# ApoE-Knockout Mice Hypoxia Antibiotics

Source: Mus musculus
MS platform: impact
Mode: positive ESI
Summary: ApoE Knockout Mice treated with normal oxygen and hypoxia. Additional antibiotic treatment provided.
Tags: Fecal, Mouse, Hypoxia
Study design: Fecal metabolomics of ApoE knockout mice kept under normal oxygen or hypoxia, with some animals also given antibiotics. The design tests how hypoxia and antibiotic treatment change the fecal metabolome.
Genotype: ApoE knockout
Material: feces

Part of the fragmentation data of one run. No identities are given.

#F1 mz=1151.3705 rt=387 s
146.9843 ... 17
184.0122 ... 6
184.0748 ... 100
185.0772 ... 9
573.4839 ... 8
577.5132 ... 8
599.5088 ... 9
600.5060 ... 6
723.4912 ... 11
724.4628 ... 8
724.5030 ... 6
756.5545 ... 17
757.5400 ... 9
760.5795 ... 14
782.5644 ... 39
783.5688 ... 14
784.5669 ... 7
785.5910 ... 6

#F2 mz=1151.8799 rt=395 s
86.0962 ... 7
146.9815 ... 19
164.9910 ... 7
184.0743 ... 100
185.0769 ... 6
577.5154 ... 8
578.5226 ... 6
599.5004 ... 15
723.4951 ... 15
724.4928 ... 11
756.5410 ... 10
757.5595 ... 7
760.5891 ... 20
761.5963 ... 7
781.5349 ... 9
782.5664 ... 40
783.5680 ... 20
784.5670 ... 10

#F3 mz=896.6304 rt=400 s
121.0674 ... 8
163.0577 ... 8
264.2694 ... 27
265.2541 ... 12
272.2613 ... 11
273.2672 ... 13
282.2744 ... 49
283.2860 ... 10
300.2884 ... 21
301.2877 ... 18
314.2687 ... 10
531.2526 ... 8
536.5046 ... 17
554.5118 ... 100
555.5146 ... 23
572.4393 ... 12
572.5234 ... 54
573.5215 ... 19

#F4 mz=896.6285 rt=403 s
97.1043 ... 9
186.0777 ... 7
252.2666 ... 11
264.2668 ... 30
265.2533 ... 8
282.2803 ... 81
283.2778 ... 8
300.2898 ... 30
521.4941 ... 9
536.5027 ... 17
537.5096 ... 15
554.5132 ... 100
555.5178 ... 71
556.5311 ... 9
572.3888 ... 9
572.5259 ... 90
573.5282 ... 32
574.5267 ... 14

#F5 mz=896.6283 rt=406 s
184.0673 ... 12
252.2680 ... 9
264.2726 ... 10
265.2602 ... 17
272.2587 ... 9
282.2784 ... 52
283.2844 ... 18
300.2874 ... 17
301.2961 ... 11
314.2697 ... 11
344.2785 ... 12
506.4895 ... 9
536.5021 ... 25
554.5164 ... 100
555.5165 ... 52
556.5212 ... 20
572.5242 ... 76
573.5242 ... 19

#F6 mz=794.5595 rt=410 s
124.9970 ... 8
146.9828 ... 28
164.9943 ... 5
166.1312 ... 7
173.1336 ... 5
184.0136 ... 7
184.0744 ... 100
185.0781 ... 15
304.2182 ... 5
313.2816 ... 6
577.5378 ... 6
599.5013 ... 7
611.5083 ... 6
613.4977 ... 9
614.4636 ... 6
621.4802 ... 8
780.6716 ... 5
782.5610 ... 7

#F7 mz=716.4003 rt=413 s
91.0567 ... 9
98.9840 ... 11
103.0557 ... 9
111.0401 ... 9
119.0850 ... 82
125.0044 ... 14
133.0652 ... 14
146.9832 ... 8
148.0484 ... 8
149.0946 ... 9
169.0313 ... 8
171.0183 ... 12
184.0747 ... 100
227.1061 ... 9
264.2801 ... 8
271.1361 ... 12
303.1795 ... 18
577.5326 ... 9

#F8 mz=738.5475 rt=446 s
97.0997 ... 7
101.0559 ... 6
104.1095 ... 8
107.0890 ... 15
109.0952 ... 8
125.0010 ... 6
146.9793 ... 7
149.1237 ... 8
184.0745 ... 100
185.0784 ... 20
186.0776 ... 12
211.1549 ... 8
321.3431 ... 8
533.8629 ... 7
551.3374 ... 7
587.3580 ... 7
736.5432 ... 7
738.5496 ... 89

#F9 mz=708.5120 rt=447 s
99.0779 ... 8
184.0733 ... 87
185.0779 ... 8
373.2547 ... 8
439.2067 ... 28
495.1899 ... 14
495.2674 ... 95
496.2757 ... 15
551.3295 ... 100
552.3336 ... 24
553.3271 ... 12
607.3900 ... 65
608.3935 ... 34
609.4077 ... 14
650.5082 ... 8
663.4515 ... 50
664.4542 ... 20
665.4398 ... 10

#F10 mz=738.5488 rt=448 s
86.0980 ... 10
100.0874 ... 9
125.0032 ... 7
143.0109 ... 9
164.0101 ... 7
184.0735 ... 100
185.0768 ... 27
186.0771 ... 14
187.0841 ... 10
206.1348 ... 8
333.2422 ... 7
384.2961 ... 9
481.8151 ... 7
526.8601 ... 8
664.9508 ... 8
734.4879 ... 8
736.5660 ... 10
738.5466 ... 66

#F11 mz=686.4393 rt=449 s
175.1374 ... 2
184.0730 ... 2
191.0600 ... 2
205.1201 ... 2
265.2262 ... 2
265.2656 ... 2
267.2635 ... 2
282.2851 ... 5
283.2811 ... 4
301.2927 ... 3
429.1051 ... 2
585.5643 ... 2
594.0615 ... 3
648.6130 ... 3
665.6259 ... 2
667.6292 ... 2
684.8864 ... 2
686.4387 ... 100

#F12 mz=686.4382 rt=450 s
166.0927 ... 4
229.1935 ... 4
264.2655 ... 9
265.2712 ... 4
271.1057 ... 3
282.2799 ... 5
283.2545 ... 4
317.3292 ... 3
320.1913 ... 4
408.2767 ... 3
490.8000 ... 3
497.2749 ... 3
554.3480 ... 3
610.3906 ... 4
611.3871 ... 3
666.6378 ... 3
679.9377 ... 3
686.4388 ... 100
